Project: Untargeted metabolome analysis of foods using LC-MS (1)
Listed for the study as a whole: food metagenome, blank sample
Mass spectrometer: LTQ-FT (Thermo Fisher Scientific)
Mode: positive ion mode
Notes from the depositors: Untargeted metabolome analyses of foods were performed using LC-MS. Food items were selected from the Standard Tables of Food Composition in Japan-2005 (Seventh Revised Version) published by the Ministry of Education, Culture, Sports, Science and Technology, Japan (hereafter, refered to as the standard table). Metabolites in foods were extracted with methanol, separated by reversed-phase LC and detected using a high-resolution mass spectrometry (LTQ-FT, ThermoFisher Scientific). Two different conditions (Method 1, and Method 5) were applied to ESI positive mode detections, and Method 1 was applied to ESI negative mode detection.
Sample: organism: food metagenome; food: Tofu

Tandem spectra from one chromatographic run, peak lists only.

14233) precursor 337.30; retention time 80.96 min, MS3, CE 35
107.063 13
119.051 25
120.944 27
122.898 19
129.153 6
131.086 13
133.126 23
135.187 18
136.932 6
146.977 31
149.040 23
153.365 11
157.195 9
159.378 10
161.114 18
163.108 25
165.029 6
167.249 10
175.149 31
177.358 15
179.354 21
185.192 11
187.405 6
189.195 6
191.041 8
199.303 7
217.145 12
221.099 13
235.169 28
245.143 46
263.256 60
273.375 6
279.304 6
281.231 6
301.364 19
319.384 100

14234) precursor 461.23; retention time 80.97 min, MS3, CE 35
155.084 5
190.301 7
207.010 12
235.908 8
245.417 9
246.251 54
260.533 6
263.404 66
264.354 78
276.900 17
278.495 11
289.321 4
290.349 18
306.801 17
307.456 55
319.110 9
321.291 4
337.986 13
339.046 4
407.192 9
412.979 40
418.208 100
443.444 15

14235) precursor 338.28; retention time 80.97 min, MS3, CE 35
106.999 18
119.013 58
132.844 43
136.140 60
145.363 53
148.138 45
150.134 36
152.205 79
154.295 14
160.171 38
161.060 56
165.997 28
176.150 32
177.175 100
181.038 37
188.221 19
190.075 52
204.184 17
215.853 18
246.450 61
263.398 37
264.153 88
302.319 15
320.319 34

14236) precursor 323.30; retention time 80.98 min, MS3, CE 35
94.871 5
109.077 5
121.100 4
133.109 4
135.151 5
148.916 5
154.822 5
156.961 5
168.986 23
171.132 9
181.164 12
183.065 14
193.109 6
197.122 15
209.274 6
223.141 5
226.934 5
239.042 13
241.381 6
245.165 35
247.339 32
253.067 11
261.096 5
267.078 9
277.187 5
287.281 18
295.262 7
305.269 100

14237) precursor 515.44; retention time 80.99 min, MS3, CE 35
185.054 100
191.606 8
259.285 37
354.369 89
356.475 13

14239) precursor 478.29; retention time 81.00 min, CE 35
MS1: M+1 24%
337.300 49
460.214 100

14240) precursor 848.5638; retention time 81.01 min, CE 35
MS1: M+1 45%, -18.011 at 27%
478.355 6
672.410 6
673.563 15
743.271 4
776.651 6
783.560 5
794.929 5
805.935 7
813.311 15
830.458 10
831.581 100
832.394 16

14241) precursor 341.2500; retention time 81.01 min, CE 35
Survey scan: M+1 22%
323.335 100

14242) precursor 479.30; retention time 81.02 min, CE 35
337.398 7
338.380 62
418.146 8
429.832 6
460.150 4
461.213 100

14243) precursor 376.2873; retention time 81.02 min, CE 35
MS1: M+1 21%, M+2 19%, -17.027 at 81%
142.987 5
155.112 5
156.956 7
180.941 19
196.088 5
209.069 12
252.256 15
257.113 18
261.152 8
262.311 5
305.230 12
308.663 9
316.181 9
323.066 11
326.986 37
329.903 6
335.372 7
341.145 100
356.313 17
358.371 35
359.129 36

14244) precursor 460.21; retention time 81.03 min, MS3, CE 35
172.975 5
196.250 6
245.164 25
254.678 6
263.298 100
277.020 14
306.321 36
307.274 8
320.960 7
362.267 11
417.275 51
443.314 8

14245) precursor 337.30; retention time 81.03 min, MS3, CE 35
109.066 28
110.930 16
119.073 24
120.895 39
123.082 38
132.999 7
135.119 19
137.101 28
139.024 10
142.825 9
146.931 11
149.190 29
151.442 8
159.193 17
161.129 73
171.021 9
173.078 24
175.158 33
177.098 24
179.192 9
180.897 22
185.186 21
189.048 46
203.189 18
205.302 17
217.285 13
235.189 17
245.368 47
259.022 11
263.159 57
277.365 45
283.554 14
289.293 9
291.501 16
307.301 16
319.265 100

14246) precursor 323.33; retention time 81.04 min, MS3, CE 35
106.942 7
133.213 7
142.886 5
144.825 6
147.114 7
149.071 10
155.053 10
157.051 14
159.339 7
161.272 5
169.094 19
171.044 12
183.091 30
185.042 9
195.124 5
197.017 10
205.307 6
209.071 14
211.014 7
213.003 8
223.091 5
225.273 7
241.218 6
245.215 29
247.217 33
249.101 10
253.349 8
263.276 6
265.206 6
267.316 8
277.271 5
281.249 18
287.383 28
295.388 10
303.279 5
305.346 100

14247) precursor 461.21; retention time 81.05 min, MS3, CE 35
154.895 4
166.128 9
194.317 13
245.141 30
246.231 18
250.633 5
264.144 100
290.180 6
306.909 13
335.448 6
417.557 60
418.490 15
420.497 6

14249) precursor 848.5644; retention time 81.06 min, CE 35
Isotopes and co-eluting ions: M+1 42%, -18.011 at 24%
373.402 8
690.091 6
812.445 9
830.554 100

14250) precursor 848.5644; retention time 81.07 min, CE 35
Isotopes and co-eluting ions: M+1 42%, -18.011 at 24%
268.085 9
442.289 5
589.401 17
603.364 6
730.579 7
769.918 5
813.547 5
830.454 29
831.535 100

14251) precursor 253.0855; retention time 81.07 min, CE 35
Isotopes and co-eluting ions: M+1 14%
121.074 8
129.015 7
137.103 5
141.092 12
146.995 5
151.101 100
156.955 6
159.129 9
170.926 6
193.194 4
197.201 8
198.924 6
210.108 6
211.191 6
217.123 17
234.151 8
235.214 74
238.156 21

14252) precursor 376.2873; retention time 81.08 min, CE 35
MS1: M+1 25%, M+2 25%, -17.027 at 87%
153.007 9
205.224 5
219.275 5
271.165 11
287.266 4
323.186 4
327.166 11
341.311 100
345.201 9
358.445 42
359.198 45

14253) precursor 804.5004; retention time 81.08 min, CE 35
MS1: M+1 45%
628.307 28
629.371 34
645.429 6
646.316 27
647.245 23
668.333 33
669.420 60
686.292 8
750.464 8
751.519 13
768.500 63
769.482 65
786.532 90
787.438 100
788.183 8

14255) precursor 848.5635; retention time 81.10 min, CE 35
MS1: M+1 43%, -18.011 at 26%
812.472 10
830.502 100
831.396 10

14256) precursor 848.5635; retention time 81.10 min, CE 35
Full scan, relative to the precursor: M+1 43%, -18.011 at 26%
712.357 10
731.513 7
777.333 5
813.534 7
830.373 59
831.489 100
832.437 22

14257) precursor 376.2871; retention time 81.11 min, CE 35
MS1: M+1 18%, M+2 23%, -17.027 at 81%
152.997 4
154.830 7
225.275 5
235.132 4
240.228 5
246.113 6
275.773 7
305.166 16
308.967 4
313.188 9
318.255 12
327.269 38
335.060 10
340.859 30
344.997 15
347.054 6
353.337 7
358.045 23
358.971 100

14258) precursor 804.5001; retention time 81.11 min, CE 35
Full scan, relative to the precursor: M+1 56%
352.342 5
506.324 6
508.052 5
546.523 9
628.374 45
629.421 43
646.168 45
647.098 22
663.770 8
664.394 4
668.385 93
669.442 48
683.118 5
686.329 7
687.698 14
705.655 6
725.342 6
747.227 7
750.332 19
751.457 20
768.330 75
769.536 98
786.698 79
787.418 100
788.349 16

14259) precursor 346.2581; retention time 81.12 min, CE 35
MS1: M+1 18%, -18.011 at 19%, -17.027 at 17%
110.874 7
135.066 7
151.072 11
152.184 5
163.041 6
166.947 4
175.149 7
179.233 4
197.242 12
214.933 5
225.089 6
235.123 21
239.162 13
241.229 5
268.952 5
279.031 8
286.280 9
293.286 57
296.997 19
311.232 20
315.247 18
328.235 100
329.217 58

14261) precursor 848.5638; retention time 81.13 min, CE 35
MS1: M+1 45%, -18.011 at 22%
712.518 6
812.751 11
830.528 100

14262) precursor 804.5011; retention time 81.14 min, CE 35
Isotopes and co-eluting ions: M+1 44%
388.119 12
545.412 11
627.630 13
628.534 32
633.726 5
644.529 5
645.564 19
646.533 11
664.375 5
668.494 73
679.883 4
686.382 13
690.783 8
704.405 5
750.617 36
768.557 100
774.245 5
786.317 100
787.308 13

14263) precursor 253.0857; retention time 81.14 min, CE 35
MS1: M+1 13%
95.101 8
104.965 4
129.150 6
141.163 5
147.061 6
151.004 86
152.171 6
165.013 8
167.078 8
168.175 9
177.100 11
183.090 10
191.205 6
193.141 4
197.112 14
199.236 5
207.063 15
217.194 48
225.120 20
235.207 100
238.269 13

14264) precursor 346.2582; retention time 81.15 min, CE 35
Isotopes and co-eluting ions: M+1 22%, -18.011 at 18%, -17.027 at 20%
108.944 7
126.842 4
144.950 4
148.915 15
151.160 10
157.120 7
161.047 21
163.803 5
169.145 14
176.988 6
178.951 5
183.092 12
185.239 7
187.180 10
199.098 15
205.229 5
207.260 6
209.079 5
211.082 30
212.980 7
222.863 14
241.191 14
248.116 9
251.246 10
253.155 9
269.318 4
275.250 93
293.318 53
296.982 20
310.723 33
315.301 10
328.276 100
329.252 19
337.118 8

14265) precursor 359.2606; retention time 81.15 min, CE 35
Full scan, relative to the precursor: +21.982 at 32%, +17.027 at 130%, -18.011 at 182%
251.298 12
265.301 15
340.408 38
341.254 100

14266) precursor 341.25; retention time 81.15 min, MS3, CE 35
108.804 7
135.334 6
145.055 19
172.963 19
187.230 4
200.990 8
233.092 32
245.165 7
251.366 9
283.393 5
297.689 8
305.426 11
323.268 100

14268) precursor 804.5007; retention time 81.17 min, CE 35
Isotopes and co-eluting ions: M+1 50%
546.502 6
627.377 19
628.377 22
645.224 6
646.273 16
668.459 72
686.474 6
750.480 23
768.459 79
786.335 100
787.355 9

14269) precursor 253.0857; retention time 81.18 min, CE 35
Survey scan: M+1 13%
80.941 6
91.070 8
95.125 4
97.019 8
111.033 4
124.912 11
151.069 65
152.028 12
157.107 8
181.984 10
193.101 5
197.012 6
211.002 12
212.139 12
217.178 23
225.153 28
229.027 10
233.156 7
235.162 100
236.206 13
244.821 7

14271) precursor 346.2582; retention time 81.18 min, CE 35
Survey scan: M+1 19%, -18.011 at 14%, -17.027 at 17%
122.889 5
127.138 6
141.017 5
148.946 5
151.121 7
153.063 9
160.987 9
167.157 19
169.182 10
181.069 6
183.059 12
204.765 6
207.072 14
209.045 5
214.136 7
217.190 12
218.987 5
223.220 4
225.057 7
235.278 16
253.308 14
275.238 91
279.300 31
285.694 8
292.333 5
293.289 100
297.128 19
305.044 7
309.954 24
310.735 39
311.363 40
315.113 35
325.058 5
327.710 26
328.323 65
329.218 54

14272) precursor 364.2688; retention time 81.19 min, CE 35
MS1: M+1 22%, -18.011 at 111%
107.133 12
109.112 41
116.862 10
120.950 6
125.042 5
131.068 9
137.061 4
151.128 16
155.030 9
163.060 9
183.236 15
195.015 7
198.957 9
211.872 7
219.210 17
237.012 19
242.297 5
247.934 18
249.002 6
253.211 9
259.277 28
264.214 5
277.259 16
304.288 10
320.170 28
329.037 51
341.362 13
345.985 54
347.005 100
349.898 14

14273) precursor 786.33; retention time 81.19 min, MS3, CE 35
351.306 12
627.471 73
628.183 16
645.472 41
668.450 22
750.770 42
768.430 100

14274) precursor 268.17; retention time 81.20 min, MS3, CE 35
212.057 100
252.049 9

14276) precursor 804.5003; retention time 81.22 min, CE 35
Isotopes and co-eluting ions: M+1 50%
545.464 7
627.631 14
628.527 25
645.506 12
646.362 20
664.485 4
668.396 100
686.369 12
749.901 5
750.606 18
768.369 90
781.714 5
786.405 95
787.401 11

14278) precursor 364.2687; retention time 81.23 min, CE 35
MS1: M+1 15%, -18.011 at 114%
108.962 5
126.955 5
137.012 19
147.083 6
151.959 4
152.881 24
155.008 5
181.153 18
182.928 5
197.136 6
211.190 20
219.270 12
249.086 5
253.013 4
276.225 5
277.034 19
289.917 7
293.177 5
295.281 8
297.315 11
307.242 9
315.117 15
321.238 7
323.217 17
329.065 21
332.983 28
346.066 100
347.121 36

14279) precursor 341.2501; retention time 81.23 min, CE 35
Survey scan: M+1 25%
283.328 99
284.355 20
307.310 4
325.211 100

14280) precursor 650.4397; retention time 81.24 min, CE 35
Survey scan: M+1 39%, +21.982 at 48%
184.058 100
193.126 6
269.162 5
340.098 10
349.064 9
390.154 5
394.259 5
456.841 6
462.856 13
467.505 6
471.343 5
488.418 5
531.207 6
538.389 11
539.380 5
545.173 5
548.514 9
550.382 4
570.402 9
585.582 10
626.773 15
632.389 60
